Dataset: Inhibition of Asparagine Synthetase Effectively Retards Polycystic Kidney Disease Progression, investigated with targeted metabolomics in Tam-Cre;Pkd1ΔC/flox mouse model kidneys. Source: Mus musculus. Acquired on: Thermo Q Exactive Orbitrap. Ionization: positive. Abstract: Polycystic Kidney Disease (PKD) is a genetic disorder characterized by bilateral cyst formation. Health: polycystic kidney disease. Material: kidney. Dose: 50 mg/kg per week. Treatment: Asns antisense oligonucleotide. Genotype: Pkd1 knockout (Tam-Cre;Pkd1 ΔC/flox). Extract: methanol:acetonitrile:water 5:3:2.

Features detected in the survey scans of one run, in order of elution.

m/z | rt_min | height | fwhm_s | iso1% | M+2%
171.993 | 4.28 | 8.3e5 | 1 | - | -
181.996 | 4.28 | 7.0e4 | 2 | - | -
90.507 | 4.28 | 5.9e5 | 2 | - | -
118.528 | 4.29 | 9.0e5 | 2 | - | -
100.510 | 4.29 | 8.9e5 | 1 | - | -
68.993 | 4.29 | 5.0e5 | 3 | - | -
105.520 | 4.30 | 2.4e5 | 13 | - | -
156.991 | 4.31 | 2.9e5 | 2 | - | -
234.947 | 4.31 | 1.4e5 | 22 | - | -
109.023 | 4.32 | 7.0e5 | 7 | - | -
77.999 | 4.33 | 5.7e5 | 12 | - | -
171.993 | 4.34 | 8.9e5 | 3 | - | -
156.991 | 4.34 | 2.6e5 | 12 | - | -
107.020 | 4.35 | 1.2e5 | 11 | - | -
111.522 | 4.37 | 2.7e5 | 12 | - | -
119.086 | 4.37 | 4.7e5 | 9 | - | -
115.964 | 4.37 | 3.2e5 | 2 | - | -
90.526 | 4.39 | 1.3e6 | 32 | - | -
112.520 | 4.42 | 9.1e4 | 2 | - | -
68.993 | 4.43 | 2.8e5 | 12 | - | -
118.086 | 4.44 | 3.7e5 | 2 | - | -
90.507 | 4.45 | 4.2e5 | 11 | - | -
112.520 | 4.45 | 8.9e4 | 5 | - | -
119.086 | 4.50 | 5.0e5 | 6 | - | -
98.510 | 4.54 | 1.0e5 | 4 | - | -
111.020 | 4.55 | 1.5e6 | 14 | - | -
84.045 | 4.74 | 6.1e5 | 40 | - | -
119.086 | 4.75 | 5.9e5 | 16 | - | -
182.985 | 4.77 | 1.3e6 | 2 | - | -
110.522 | 4.78 | 1.5e5 | 8 | - | -
158.959 | 4.78 | 8.2e4 | 2 | - | -
202.078 | 4.81 | 7.6e5 | 13 | - | -
110.522 | 4.92 | 1.2e5 | 2 | - | -
158.964 | 4.94 | 7.2e4 | 1 | - | -
99.014 | 4.97 | 4.0e5 | 2 | - | -
